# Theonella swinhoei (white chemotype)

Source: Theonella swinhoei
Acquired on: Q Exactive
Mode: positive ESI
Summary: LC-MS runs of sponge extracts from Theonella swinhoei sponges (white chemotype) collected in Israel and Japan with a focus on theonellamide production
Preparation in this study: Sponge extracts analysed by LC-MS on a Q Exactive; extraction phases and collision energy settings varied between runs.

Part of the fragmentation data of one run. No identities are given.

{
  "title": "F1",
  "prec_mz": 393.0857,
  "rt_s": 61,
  "m_z": [57.0708, 71.0863, 73.0476, 91.0580, 149.0234, 150.0267, 167.0341, 225.0426, 227.0403, 287.0073],
  "h": [14, 15, 5, 7, 100, 11, 4, 4, 5, 4]
}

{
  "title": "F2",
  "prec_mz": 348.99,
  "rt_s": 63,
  "m_z": [98.9847, 113.0602, 139.0157, 164.9305, 174.9921, 176.9892, 272.9818, 274.9790, 347.1680, 348.9894],
  "h": [100, 8, 11, 18, 16, 32, 16, 9, 10, 10]
}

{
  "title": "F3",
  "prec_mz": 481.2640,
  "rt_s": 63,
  "m_z": [80.9484, 88.9788, 89.0603, 128.9538, 157.0835, 253.1410, 280.8131, 296.8063, 308.8063, 481.2617],
  "h": [2, 3, 2, 2, 2, 23, 3, 3, 2, 100]
}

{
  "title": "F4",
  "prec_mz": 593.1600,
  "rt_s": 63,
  "m_z": [73.0475, 91.0579, 167.0554, 239.0949, 268.9775, 285.0094, 286.0098, 287.0074, 299.0615, 418.9952],
  "h": [30, 100, 18, 21, 7, 51, 11, 6, 24, 6]
}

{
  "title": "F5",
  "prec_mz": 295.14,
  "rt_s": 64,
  "m_z": [90.9483, 145.0471, 148.9896, 161.9973, 163.9764, 165.9923, 173.0785, 176.0129, 226.8935, 254.8881],
  "h": [46, 42, 44, 100, 55, 53, 45, 72, 71, 44]
}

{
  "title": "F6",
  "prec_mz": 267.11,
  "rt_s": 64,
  "m_z": [90.9482, 145.0471, 148.9895, 151.9766, 161.9973, 163.9763, 176.0128, 190.9999, 208.8831, 226.8934],
  "h": [28, 84, 18, 26, 100, 30, 39, 29, 22, 42]
}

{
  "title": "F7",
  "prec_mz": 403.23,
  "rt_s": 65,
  "m_z": [129.0183, 149.0234, 174.9919, 185.0810, 223.0636, 225.0427, 239.0949, 285.0096, 299.0615, 300.0620],
  "h": [34, 54, 32, 41, 47, 96, 69, 40, 100, 35]
}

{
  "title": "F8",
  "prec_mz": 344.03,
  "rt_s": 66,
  "m_z": [98.9846, 101.0237, 105.0339, 114.0917, 163.0754, 174.9922, 175.9955, 176.9890, 250.9999, 252.9969],
  "h": [100, 3, 1, 2, 2, 51, 1, 10, 10, 6]
}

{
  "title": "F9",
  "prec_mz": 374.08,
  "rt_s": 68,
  "m_z": [269.9780, 270.9749, 285.0093, 286.0097, 287.0068, 288.0070, 300.0619, 356.0700, 357.0675, 358.0686],
  "h": [13, 11, 56, 100, 92, 19, 8, 28, 27, 8]
}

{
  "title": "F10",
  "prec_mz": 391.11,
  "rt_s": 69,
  "m_z": [149.0234, 167.0555, 223.0636, 225.0425, 285.0092, 286.0096, 287.0069, 299.0613, 356.0701, 357.0678],
  "h": [100, 14, 34, 29, 17, 24, 21, 29, 29, 27]
}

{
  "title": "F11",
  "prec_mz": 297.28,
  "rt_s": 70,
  "m_z": [83.0110, 131.0016, 133.0173, 145.0472, 149.0121, 161.9973, 165.0068, 173.0785, 226.8935, 254.8883],
  "h": [60, 73, 72, 93, 82, 53, 60, 64, 100, 63]
}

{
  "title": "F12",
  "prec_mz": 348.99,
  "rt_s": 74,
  "m_z": [98.9847, 113.0600, 139.0155, 164.9305, 174.9919, 176.9892, 272.9818, 274.9788, 347.1676, 348.9896],
  "h": [100, 10, 19, 15, 18, 33, 23, 15, 16, 16]
}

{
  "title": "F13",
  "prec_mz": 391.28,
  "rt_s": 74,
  "m_z": [149.0234, 223.0636, 225.0422, 253.1409, 285.0093, 286.0098, 287.0072, 356.0703, 357.0676, 358.0682],
  "h": [100, 13, 13, 16, 19, 35, 29, 35, 34, 13]
}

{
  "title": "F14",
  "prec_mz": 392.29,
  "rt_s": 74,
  "m_z": [149.0234, 150.0268, 167.0340, 223.0632, 225.0421, 287.0069, 300.0622, 301.0591, 357.0675, 358.0681],
  "h": [100, 10, 9, 6, 6, 17, 8, 8, 18, 7]
}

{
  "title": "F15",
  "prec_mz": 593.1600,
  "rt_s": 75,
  "m_z": [73.0475, 91.0580, 167.0554, 239.0948, 268.9782, 285.0094, 286.0099, 287.0065, 299.0616, 418.9960],
  "h": [52, 100, 21, 28, 8, 61, 13, 7, 25, 7]
}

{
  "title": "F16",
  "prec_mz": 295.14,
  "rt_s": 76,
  "m_z": [145.0472, 149.0123, 161.9973, 165.0070, 173.0786, 176.0129, 208.8831, 226.8935, 236.8777, 254.8882],
  "h": [49, 54, 68, 45, 43, 56, 57, 100, 46, 63]
}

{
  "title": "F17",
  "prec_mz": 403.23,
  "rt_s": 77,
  "m_z": [133.0861, 147.1016, 237.0797, 253.1410, 254.1442, 285.0094, 286.0099, 299.0615, 355.0698, 356.0696],
  "h": [13, 8, 7, 100, 13, 20, 5, 7, 14, 6]
}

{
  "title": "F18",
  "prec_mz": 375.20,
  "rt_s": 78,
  "m_z": [253.1408, 270.9753, 285.0092, 286.0097, 287.0068, 288.0071, 289.0041, 301.0589, 357.0674, 358.0676],
  "h": [6, 12, 26, 23, 100, 26, 9, 9, 26, 10]
}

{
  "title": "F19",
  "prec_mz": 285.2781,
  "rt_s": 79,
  "m_z": [57.0707, 69.0706, 71.0863, 83.0861, 85.1018, 97.1017, 111.1172, 113.0600, 123.1171, 159.1379],
  "h": [56, 90, 73, 16, 33, 11, 100, 21, 11, 13]
}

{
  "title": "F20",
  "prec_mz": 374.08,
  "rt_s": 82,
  "m_z": [269.9779, 270.9750, 285.0093, 286.0098, 287.0071, 288.0073, 300.0627, 355.0701, 356.0704, 357.0673],
  "h": [12, 11, 62, 100, 86, 18, 9, 8, 29, 27]
}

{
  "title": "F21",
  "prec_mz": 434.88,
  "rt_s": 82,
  "m_z": [149.0234, 208.9532, 210.9502, 211.9537, 212.9470, 320.9182, 322.9151, 344.9765, 346.9733, 415.0364],
  "h": [34, 49, 100, 3, 28, 5, 7, 11, 12, 6]
}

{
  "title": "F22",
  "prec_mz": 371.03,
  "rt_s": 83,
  "m_z": [167.0552, 266.9982, 268.9775, 285.0093, 286.0096, 287.0068, 299.0615, 355.0695, 356.0701, 357.0669],
  "h": [3, 4, 12, 100, 26, 16, 7, 25, 9, 5]
}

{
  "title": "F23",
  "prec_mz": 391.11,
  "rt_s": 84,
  "m_z": [149.0234, 167.0554, 223.0635, 225.0424, 285.0093, 286.0097, 287.0068, 299.0614, 356.0701, 357.0676],
  "h": [100, 12, 27, 21, 14, 23, 20, 23, 26, 26]
}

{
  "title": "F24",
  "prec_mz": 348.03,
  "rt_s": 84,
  "m_z": [98.9846, 100.9887, 149.0234, 174.9921, 175.9956, 176.9890, 229.0014, 250.9998, 252.9969, 254.9937],
  "h": [100, 1, 2, 27, 1, 24, 2, 2, 8, 2]
}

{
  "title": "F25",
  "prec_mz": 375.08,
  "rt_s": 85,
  "m_z": [253.1408, 254.1440, 270.9744, 285.0093, 286.0096, 287.0070, 288.0069, 289.0038, 301.0589, 357.0676],
  "h": [78, 12, 14, 30, 23, 100, 24, 10, 11, 26]
}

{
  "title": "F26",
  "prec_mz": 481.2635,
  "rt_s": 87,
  "m_z": [80.9485, 88.9787, 91.0581, 98.9847, 128.9539, 211.0949, 253.1411, 280.8140, 479.2057, 481.2620],
  "h": [3, 3, 2, 3, 3, 2, 29, 2, 2, 100]
}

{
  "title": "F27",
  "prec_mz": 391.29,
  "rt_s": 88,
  "m_z": [149.0234, 223.0636, 225.0426, 285.0095, 286.0098, 287.0069, 299.0615, 356.0703, 357.0677, 358.0681],
  "h": [100, 21, 18, 17, 27, 23, 18, 30, 31, 10]
}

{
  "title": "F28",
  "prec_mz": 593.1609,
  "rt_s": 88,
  "m_z": [73.0476, 91.0580, 167.0555, 239.0949, 285.0094, 286.0100, 299.0616, 300.0621, 303.0201, 355.0698],
  "h": [18, 100, 17, 20, 46, 10, 21, 6, 8, 6]
}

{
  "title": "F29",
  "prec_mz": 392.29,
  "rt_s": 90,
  "m_z": [149.0234, 150.0268, 167.0340, 223.0635, 287.0067, 288.0066, 300.0620, 301.0597, 357.0676, 358.0683],
  "h": [100, 11, 9, 6, 19, 5, 7, 7, 22, 9]
}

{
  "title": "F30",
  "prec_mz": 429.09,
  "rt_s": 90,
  "m_z": [167.0556, 208.9532, 210.9501, 216.1229, 253.1411, 285.0095, 344.9754, 355.0698, 359.0280, 360.0287],
  "h": [25, 100, 32, 21, 26, 26, 19, 21, 77, 29]
}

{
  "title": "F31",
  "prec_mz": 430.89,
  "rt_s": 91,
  "m_z": [133.0860, 177.1120, 208.9532, 210.9501, 216.1230, 253.1410, 285.0097, 355.0699, 359.0277, 360.0282],
  "h": [100, 28, 92, 58, 27, 30, 27, 26, 54, 24]
}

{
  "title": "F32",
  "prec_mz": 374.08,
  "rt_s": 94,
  "m_z": [269.9781, 270.9755, 285.0092, 286.0097, 287.0069, 288.0072, 300.0614, 356.0703, 357.0674, 358.0687],
  "h": [14, 11, 60, 100, 90, 19, 9, 27, 27, 8]
}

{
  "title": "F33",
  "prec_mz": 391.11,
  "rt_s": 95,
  "m_z": [149.0234, 167.0338, 223.0636, 225.0426, 285.0093, 286.0099, 287.0068, 299.0614, 356.0702, 357.0674],
  "h": [100, 10, 17, 14, 14, 23, 19, 15, 27, 25]
}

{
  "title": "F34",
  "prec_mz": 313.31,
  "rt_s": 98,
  "m_z": [91.0548, 92.0580, 149.0234, 149.0596, 223.0636, 225.0428, 239.0949, 257.2474, 283.0301, 299.0616],
  "h": [100, 8, 51, 15, 24, 34, 16, 5, 9, 26]
}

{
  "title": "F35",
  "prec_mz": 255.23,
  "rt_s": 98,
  "m_z": [89.0603, 98.9847, 133.0861, 148.9897, 193.0005, 208.8831, 211.0941, 225.8860, 226.8936, 253.1410],
  "h": [6, 5, 5, 3, 3, 3, 16, 5, 8, 100]
}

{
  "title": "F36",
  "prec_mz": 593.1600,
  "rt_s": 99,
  "m_z": [73.0475, 80.9484, 89.0603, 91.0580, 167.0556, 239.0949, 285.0095, 286.0097, 299.0616, 303.0203],
  "h": [19, 8, 8, 100, 17, 20, 44, 11, 21, 7]
}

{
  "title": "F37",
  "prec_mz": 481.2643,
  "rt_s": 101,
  "m_z": [80.9485, 88.9786, 98.9847, 128.9538, 157.0838, 211.0948, 253.1410, 280.8131, 479.2083, 481.2618],
  "h": [3, 2, 3, 2, 2, 4, 48, 2, 2, 100]
}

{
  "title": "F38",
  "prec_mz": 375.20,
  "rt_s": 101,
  "m_z": [253.1410, 270.9754, 285.0095, 286.0100, 287.0071, 288.0072, 289.0047, 301.0594, 357.0677, 358.0682],
  "h": [22, 11, 26, 23, 100, 25, 9, 8, 24, 10]
}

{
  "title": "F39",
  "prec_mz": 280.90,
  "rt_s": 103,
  "m_z": [149.0234, 150.0267, 161.9974, 176.0131, 208.8832, 225.8861, 226.8936, 236.8779, 250.8936, 254.8885],
  "h": [100, 12, 8, 7, 11, 5, 20, 5, 4, 8]
}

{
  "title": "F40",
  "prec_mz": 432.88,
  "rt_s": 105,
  "m_z": [133.0860, 149.0236, 177.1124, 208.9533, 210.9502, 253.1411, 278.8658, 285.0094, 344.9755, 355.0700],
  "h": [74, 19, 24, 90, 100, 43, 17, 39, 31, 37]
}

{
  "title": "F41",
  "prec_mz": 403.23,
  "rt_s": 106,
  "m_z": [133.0861, 225.0429, 237.0792, 253.1409, 254.1443, 285.0096, 286.0099, 299.0616, 355.0698, 356.0703],
  "h": [12, 9, 19, 100, 14, 36, 9, 15, 23, 11]
}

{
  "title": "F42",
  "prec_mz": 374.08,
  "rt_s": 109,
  "m_z": [269.9776, 270.9753, 285.0094, 286.0097, 287.0068, 288.0075, 300.0623, 356.0701, 357.0671, 358.0679],
  "h": [13, 11, 55, 100, 89, 19, 8, 27, 24, 9]
}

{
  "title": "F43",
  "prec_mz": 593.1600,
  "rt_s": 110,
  "m_z": [73.0475, 91.0579, 167.0553, 239.0946, 268.9780, 285.0092, 286.0097, 287.0076, 299.0614, 355.0702],
  "h": [55, 100, 22, 29, 7, 64, 18, 7, 28, 8]
}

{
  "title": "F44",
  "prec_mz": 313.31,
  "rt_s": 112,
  "m_z": [91.0547, 92.0580, 149.0233, 149.0596, 223.0634, 225.0428, 239.0948, 257.2474, 283.0299, 299.0614],
  "h": [100, 9, 51, 16, 22, 32, 16, 6, 9, 25]
}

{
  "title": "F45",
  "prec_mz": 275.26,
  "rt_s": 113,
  "m_z": [114.0918, 149.0121, 172.9524, 203.0224, 203.0589, 208.8832, 221.0332, 226.8937, 252.8725, 273.1664],
  "h": [25, 21, 19, 26, 18, 26, 16, 36, 20, 100]
}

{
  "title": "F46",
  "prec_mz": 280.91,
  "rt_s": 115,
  "m_z": [149.0233, 150.0267, 161.9972, 175.9767, 176.0129, 208.8830, 225.8860, 226.8934, 236.8778, 254.8884],
  "h": [100, 12, 6, 4, 4, 11, 4, 22, 6, 11]
}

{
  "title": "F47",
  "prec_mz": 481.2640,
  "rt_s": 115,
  "m_z": [88.9787, 91.0583, 128.9539, 211.0942, 253.1410, 280.8123, 296.8055, 308.8081, 479.2059, 481.2618],
  "h": [2, 2, 3, 3, 35, 2, 2, 2, 2, 100]
}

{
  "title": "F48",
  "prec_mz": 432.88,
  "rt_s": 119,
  "m_z": [133.0861, 177.1122, 208.9534, 210.9502, 253.1410, 278.8642, 285.0093, 302.8633, 316.8795, 355.0696],
  "h": [100, 29, 36, 41, 51, 25, 34, 20, 21, 48]
}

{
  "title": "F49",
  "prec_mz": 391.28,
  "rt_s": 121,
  "m_z": [149.0233, 167.0337, 223.0635, 225.0424, 285.0091, 286.0096, 287.0068, 299.0614, 356.0700, 357.0675],
  "h": [100, 11, 20, 18, 16, 24, 21, 18, 28, 28]
}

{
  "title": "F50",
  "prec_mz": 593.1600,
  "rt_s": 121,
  "m_z": [73.0475, 91.0579, 167.0555, 239.0947, 268.9782, 285.0092, 286.0096, 299.0614, 355.0696, 418.9951],
  "h": [38, 100, 20, 21, 7, 55, 12, 25, 7, 6]
}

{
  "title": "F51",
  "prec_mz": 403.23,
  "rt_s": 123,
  "m_z": [133.0861, 225.0428, 237.0795, 253.1411, 254.1444, 285.0096, 286.0100, 299.0615, 355.0699, 356.0704],
  "h": [10, 7, 16, 100, 14, 28, 9, 10, 18, 7]
}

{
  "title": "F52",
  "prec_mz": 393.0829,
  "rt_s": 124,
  "m_z": [57.0707, 71.0863, 73.0475, 91.0580, 149.0233, 150.0267, 167.0340, 227.0401, 287.0064, 288.0073],
  "h": [12, 15, 5, 6, 100, 12, 5, 5, 3, 4]
}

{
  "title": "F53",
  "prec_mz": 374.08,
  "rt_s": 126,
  "m_z": [269.9767, 270.9758, 285.0094, 286.0097, 287.0068, 288.0070, 300.0620, 301.0593, 356.0697, 357.0675],
  "h": [11, 9, 64, 100, 90, 17, 9, 9, 30, 27]
}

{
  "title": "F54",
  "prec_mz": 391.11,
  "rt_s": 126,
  "m_z": [149.0233, 167.0337, 223.0635, 225.0425, 285.0090, 286.0096, 287.0069, 299.0612, 356.0703, 357.0675],
  "h": [100, 11, 16, 15, 14, 22, 19, 15, 28, 26]
}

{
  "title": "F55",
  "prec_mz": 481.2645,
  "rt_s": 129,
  "m_z": [80.9484, 88.9787, 91.0580, 107.9672, 128.9537, 135.0032, 157.0835, 211.0940, 253.1408, 481.2614],
  "h": [2, 3, 2, 2, 5, 2, 2, 5, 47, 100]
}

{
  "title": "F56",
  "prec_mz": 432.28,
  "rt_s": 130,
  "m_z": [133.0861, 177.1122, 208.9532, 210.9500, 216.1230, 230.1385, 253.1409, 285.0094, 309.2041, 355.0693],
  "h": [100, 30, 21, 19, 18, 14, 39, 21, 13, 30]
}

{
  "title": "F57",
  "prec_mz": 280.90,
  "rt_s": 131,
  "m_z": [149.0233, 150.0267, 161.9972, 176.0129, 208.8829, 225.8860, 226.8934, 236.8776, 250.8932, 254.8883],
  "h": [100, 12, 5, 5, 13, 5, 27, 7, 5, 11]
}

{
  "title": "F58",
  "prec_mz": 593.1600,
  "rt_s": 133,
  "m_z": [73.0475, 91.0579, 167.0555, 239.0948, 268.9779, 285.0093, 286.0096, 299.0614, 303.0201, 355.0695],
  "h": [19, 100, 16, 19, 6, 43, 10, 21, 9, 6]
}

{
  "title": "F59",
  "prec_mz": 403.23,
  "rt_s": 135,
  "m_z": [133.0860, 147.1016, 173.0785, 237.0793, 253.1408, 254.1442, 285.0094, 286.0095, 355.0698, 356.0701],
  "h": [17, 10, 5, 6, 100, 13, 17, 6, 12, 6]
}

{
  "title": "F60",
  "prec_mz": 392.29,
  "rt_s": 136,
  "m_z": [149.0232, 150.0266, 167.0339, 285.0095, 286.0099, 287.0067, 288.0072, 301.0597, 357.0676, 358.0676],
  "h": [100, 10, 9, 6, 5, 25, 6, 5, 24, 10]
}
